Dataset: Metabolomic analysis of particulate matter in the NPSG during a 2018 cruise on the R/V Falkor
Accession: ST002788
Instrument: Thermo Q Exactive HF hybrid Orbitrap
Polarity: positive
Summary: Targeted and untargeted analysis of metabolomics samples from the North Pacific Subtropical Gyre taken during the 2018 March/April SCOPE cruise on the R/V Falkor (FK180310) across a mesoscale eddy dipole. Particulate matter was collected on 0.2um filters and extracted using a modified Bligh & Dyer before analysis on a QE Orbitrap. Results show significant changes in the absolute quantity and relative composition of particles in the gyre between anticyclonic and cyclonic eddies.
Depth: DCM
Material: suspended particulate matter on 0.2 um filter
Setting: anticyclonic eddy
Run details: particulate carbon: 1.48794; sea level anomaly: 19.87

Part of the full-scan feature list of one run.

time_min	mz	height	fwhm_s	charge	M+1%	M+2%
21.00	396.874	7.0e5	42	-	-	-
21.00	692.784	3.1e5	49	-	-	-
21.01	462.820	9.1e5	50	-	-	-
21.01	502.814	5.1e5	50	-	-	-
21.01	797.807	3.0e5	22	-	-	-
21.03	816.786	4.4e5	37	-	-	-
21.03	735.807	4.4e5	33	-	-	-
21.04	128.576	4.5e5	35	-	-	-
21.04	129.333	3.8e5	25	-	-	-
21.06	418.857	7.2e5	44	-	-	-
21.06	724.817	4.6e5	26	-	-	-
21.06	670.803	4.0e5	47	-	-	-
21.06	626.839	3.8e5	36	-	-	-
21.07	480.857	5.8e5	48	-	-	-
21.07	777.798	4.6e5	21	-	-	-
21.09	60.045	2.0e6	15	-	-	-
21.12	568.785	6.0e5	39	-	-	-
21.12	651.825	3.0e5	27	-	-	-
21.12	572.808	3.0e5	17	-	-	-
21.13	542.857	7.9e5	49	-	-	-
21.13	502.838	5.9e5	42	-	-	-
21.13	648.822	5.6e5	48	-	-	-
21.13	497.855	3.1e5	34	-	-	-
21.13	608.802	3.1e5	49	-	-	-
21.13	640.834	3.0e5	44	-	-	-
21.15	276.914	1.3e6	70	-	-	-
21.15	78.956	1.0e6	50	-	-	-
21.15	564.839	6.6e5	46	-	-	-
21.15	710.822	4.3e5	32	-	-	-
21.16	732.804	5.5e5	38	-	-	-
21.16	440.839	4.5e5	37	-	-	-
21.16	586.821	4.5e5	30	-	-	-
21.16	686.331	3.7e5	35	-	-	-
21.16	693.816	3.4e5	17	-	-	-
21.16	794.803	3.1e5	40	-	-	-
21.17	488.869	3.7e5	55	-	-	-
21.19	94.546	3.8e5	19	-	-	-
21.20	129.333	4.1e5	26	-	-	-
21.20	819.789	3.7e5	36	-	-	-
21.20	861.780	3.1e5	19	-	-	-
21.22	106.972	6.5e5	60	-	-	-
21.22	466.841	6.2e5	21	-	-	-
21.22	682.826	4.7e5	4	-	-	-
21.23	850.789	3.9e5	27	-	-	-
21.23	885.295	3.7e5	26	-	-	-
21.23	696.853	3.3e5	35	-	-	-
21.28	739.815	4.7e5	42	-	-	-
21.29	549.869	9.6e5	42	-	-	-
21.29	864.783	9.3e5	30	-	-	-
21.29	801.815	8.9e5	35	-	-	-
21.29	698.766	7.8e5	47	-	-	-
21.29	169.949	6.7e5	76	-	-	-
21.29	766.808	4.3e5	42	-	-	-
21.29	870.703	3.1e5	21	-	-	-
21.29	699.797	3.1e5	23	-	-	-
21.31	632.848	1.1e7	56	-	-	-
21.31	486.839	8.5e6	56	1	6	4
21.31	508.847	5.3e6	61	-	-	-
21.31	884.795	3.3e6	46	-	-	-
21.31	636.794	2.9e6	42	-	-	-
21.31	420.867	2.2e6	62	-	-	-
21.31	275.914	2.0e6	69	-	-	-
21.31	862.813	1.9e6	47	-	-	-
21.31	804.759	1.2e6	35	-	-	-
21.31	844.775	9.4e5	31	1	14	-
21.31	826.739	9.2e5	35	-	-	-
21.31	342.886	8.8e5	64	-	-	-
21.31	381.878	8.5e5	61	-	-	-
21.31	297.922	8.5e5	56	-	-	-
21.31	302.905	6.6e5	75	-	-	-
21.31	728.322	5.8e5	21	2	58	-
21.31	603.819	5.6e5	28	-	-	-
21.31	771.784	4.7e5	29	-	-	-
21.31	802.782	4.7e5	24	-	-	-
21.31	740.783	3.8e5	21	-	-	-
21.31	751.775	3.8e5	34	-	-	-
21.32	720.776	1.7e6	42	-	-	-
21.32	717.833	1.1e6	43	1	34	-
21.32	791.793	8.9e5	26	-	-	-
21.32	612.869	3.8e5	34	-	-	-
21.32	793.765	3.1e5	20	-	-	-
21.34	105.043	2.4e6	31	1	6	-
21.34	106.972	7.2e5	18	-	-	-
21.34	695.852	7.1e5	41	-	-	-
21.34	634.820	6.6e5	32	-	-	-
21.34	634.852	4.7e5	50	-	-	-
21.34	170.950	4.7e5	76	-	-	-
21.34	298.923	4.6e5	70	-	-	-
21.34	625.797	3.9e5	34	-	-	-
21.34	706.341	3.7e5	19	-	-	-
21.34	572.851	3.7e5	36	-	-	-
21.34	554.816	2.9e5	11	-	-	-
21.35	354.895	1.5e6	66	-	-	-
21.35	605.793	5.3e5	21	-	-	-
21.35	677.814	4.9e5	30	-	-	-
21.35	448.850	4.3e5	39	-	-	-
21.35	886.765	3.2e5	34	-	-	-
21.37	698.795	2.6e6	42	-	-	-
21.37	425.868	6.0e5	34	-	-	-
21.37	645.810	4.8e5	42	-	-	-
21.37	656.834	2.9e5	34	-	-	-
21.38	760.794	1.5e6	42	-	-	-
21.38	104.009	7.7e5	44	-	-	-
21.38	561.829	4.9e5	29	-	-	-
21.38	550.870	4.8e5	61	-	-	-
21.40	138.091	7.0e5	10	-	-	-
21.40	855.766	4.5e5	11	-	-	-
21.41	853.794	1.9e6	34	-	-	-
21.41	550.838	4.2e5	19	-	-	-
21.41	790.322	4.0e5	17	-	-	-
21.41	675.841	3.3e5	26	-	-	-
21.42	380.900	1.5e7	70	1	6	-
21.42	789.822	1.7e6	33	-	-	-
21.42	749.802	8.8e5	30	-	-	-
21.42	742.757	8.7e5	42	-	-	-
21.42	655.833	6.6e5	42	-	-	-
21.42	729.793	4.5e5	31	-	-	-
21.42	526.834	4.1e5	52	-	-	-
21.42	466.887	4.0e5	58	-	-	-
21.42	697.322	3.8e5	9	-	-	-
21.44	62.982	4.8e7	74	-	-	-
21.44	64.016	2.2e7	34	-	-	-
21.44	800.812	7.2e6	42	-	-	-
21.44	208.939	6.8e6	76	-	-	-
21.44	314.903	3.8e6	69	-	-	-
21.44	530.831	3.2e6	41	-	-	-
21.44	442.901	2.7e6	70	-	-	-
21.44	509.850	4.0e5	17	-	-	-
21.44	426.869	3.5e5	71	-	-	-
21.44	517.865	3.3e5	19	-	-	-
21.45	128.954	3.9e8	81	-	-	-
21.45	234.918	9.9e7	76	1	3	1
21.45	274.910	8.0e7	70	-	-	-
21.45	168.946	5.0e7	78	-	-	-
21.45	340.882	4.1e7	69	1	4	-
21.45	318.900	2.5e7	70	1	4	-
21.45	380.875	2.5e7	62	-	-	-
21.45	296.918	1.8e7	76	-	-	-
21.45	446.846	1.7e7	61	1	5	-
21.45	402.882	1.6e7	69	1	6	3
21.45	526.883	1.4e7	69	1	8	4
21.45	464.883	1.2e7	70	-	-	-
21.45	548.865	1.1e7	66	-	-	-
21.45	486.865	1.1e7	61	1	8	-
21.45	424.864	1.1e7	65	-	-	-
21.45	570.847	8.4e6	56	1	8	-
21.45	552.811	7.6e6	56	1	7	-
21.45	694.848	6.6e6	56	-	-	-
21.45	252.928	6.0e6	70	-	-	-
21.45	358.918	4.4e6	70	-	-	-
21.45	676.811	4.4e6	42	-	-	-
21.45	738.812	4.3e6	42	-	-	-
21.45	592.829	4.3e6	56	1	10	-
21.45	614.812	3.4e6	42	1	8	-
21.45	822.794	2.8e6	42	1	13	-
21.45	130.958	2.8e6	47	-	-	-
21.45	658.775	2.7e6	42	-	-	-
21.45	592.803	2.7e6	47	1	7	16
21.45	358.893	2.6e6	56	-	-	-
21.45	769.812	2.5e6	34	1	13	-
21.45	601.847	1.4e6	35	-	-	-
21.45	590.856	1.3e6	34	1	11	-
21.45	780.802	1.3e6	34	-	-	-
21.45	665.820	1.1e6	27	-	-	-
21.45	559.856	9.5e5	29	-	-	-
21.45	707.812	9.5e5	17	-	-	-
21.45	82.027	7.8e5	30	-	-	-
21.45	833.785	7.7e5	26	1	26	-
21.45	843.305	6.5e5	33	2	70	-
21.45	675.340	6.3e5	20	-	-	-
21.45	717.332	6.2e5	27	-	-	-
21.45	687.802	5.9e5	18	-	-	-
21.45	633.349	5.5e5	8	-	-	-
21.45	813.775	4.7e5	31	-	-	-
21.45	637.796	3.0e5	5	-	-	-
21.47	716.830	9.4e6	55	-	-	-
21.47	610.866	6.8e6	66	1	10	-
21.47	212.936	6.0e6	77	-	-	-
21.47	778.830	4.3e6	55	1	14	-
21.47	674.839	2.4e6	40	-	-	-
21.47	811.803	2.2e6	34	-	-	-
21.47	169.980	1.4e6	78	-	-	-
21.47	782.775	1.4e6	47	-	-	-
21.47	621.857	1.2e6	17	1	12	-
21.47	633.851	1.1e6	48	-	-	-
21.47	764.739	1.1e6	42	-	-	-
21.47	759.323	7.1e5	28	2	66	-
21.47	382.879	6.5e5	34	-	-	-
21.47	875.776	6.0e5	20	-	-	-
21.47	770.313	5.7e5	23	2	54	-
21.47	885.797	5.4e5	34	-	-	-
21.47	812.305	5.3e5	31	-	-	-
21.47	656.802	5.2e5	29	-	-	-
21.47	808.799	4.9e5	38	-	-	-
21.47	382.904	4.5e5	42	-	-	-
21.47	499.829	4.0e5	19	-	-	-
21.47	583.810	3.6e5	9	-	-	-
21.47	790.824	3.4e5	7	-	-	-
21.47	664.349	3.4e5	17	2	78	-
21.47	602.348	3.2e5	6	-	-	-
21.47	90.977	3.0e5	23	-	-	-
21.47	815.747	3.0e5	25	-	-	-
21.48	842.803	2.6e6	30	-	-	-
21.48	705.839	1.8e6	39	1	20	-
21.48	747.830	1.7e6	34	1	16	-
21.48	612.838	1.0e6	34	-	-	-
21.48	579.865	6.2e5	11	-	-	-
21.48	854.295	5.1e5	26	2	71	-
21.48	317.916	4.5e5	15	-	-	-
21.48	408.869	4.0e5	55	-	-	-
21.48	342.898	3.9e5	29	-	-	-
21.48	236.933	3.7e5	16	-	-	-
21.48	797.808	3.3e5	7	-	-	-
21.50	654.830	6.5e6	48	-	-	-
21.50	129.957	4.4e6	81	-	-	-
21.50	274.936	3.9e6	77	-	-	-
21.50	758.821	3.0e6	34	-	-	-
21.50	685.830	2.2e6	34	-	-	-
21.50	643.839	1.7e6	41	1	13	-
21.50	831.813	1.4e6	30	-	-	-
21.50	581.838	7.8e5	30	-	-	-
21.50	465.886	7.8e5	65	-	-	-
21.50	718.802	7.2e5	21	-	-	-
21.50	65.020	6.1e5	26	-	-	-
21.50	398.885	6.1e5	41	-	-	-
21.50	709.784	5.0e5	6	-	-	-
21.50	832.313	4.1e5	16	-	-	-
21.50	519.838	4.0e5	6	-	-	-
21.50	762.765	3.3e5	24	-	-	-
21.50	824.765	3.2e5	21	-	-	-
21.50	211.952	2.9e5	9	-	-	-
21.51	727.821	2.1e6	34	-	-	-
21.51	663.848	1.6e6	39	-	-	-
21.51	696.820	1.5e6	34	-	-	-
21.51	873.804	1.0e6	34	-	-	-
21.51	541.819	9.0e5	20	-	-	-
21.51	623.829	8.2e5	34	-	-	-
21.51	801.314	7.4e5	24	-	-	-
21.51	539.847	6.2e5	17	-	-	-
21.51	667.793	4.9e5	19	-	-	-
21.51	835.757	4.6e5	8	-	-	-
21.51	748.332	4.4e5	21	-	-	-
21.51	644.341	4.1e5	8	2	54	-
21.51	812.804	3.7e5	15	-	-	-
21.51	678.777	3.6e5	28	-	-	-
21.51	866.759	3.4e5	27	-	-	-
21.51	105.988	3.1e5	17	-	-	-
21.53	94.046	4.0e6	19	-	-	-
21.53	251.944	5.3e5	12	-	-	-
21.53	528.856	4.7e5	12	-	-	-
21.53	94.546	4.4e5	19	-	-	-
21.54	103.087	1.3e7	3	1	4	-
21.54	119.082	7.4e6	3	-	-	-
21.54	86.080	1.4e6	3	-	-	-
21.54	82.538	7.7e5	4	-	-	-
21.54	194.140	6.5e5	3	-	-	-
21.54	102.034	5.6e5	4	-	-	-
21.54	94.547	3.3e5	7	-	-	-
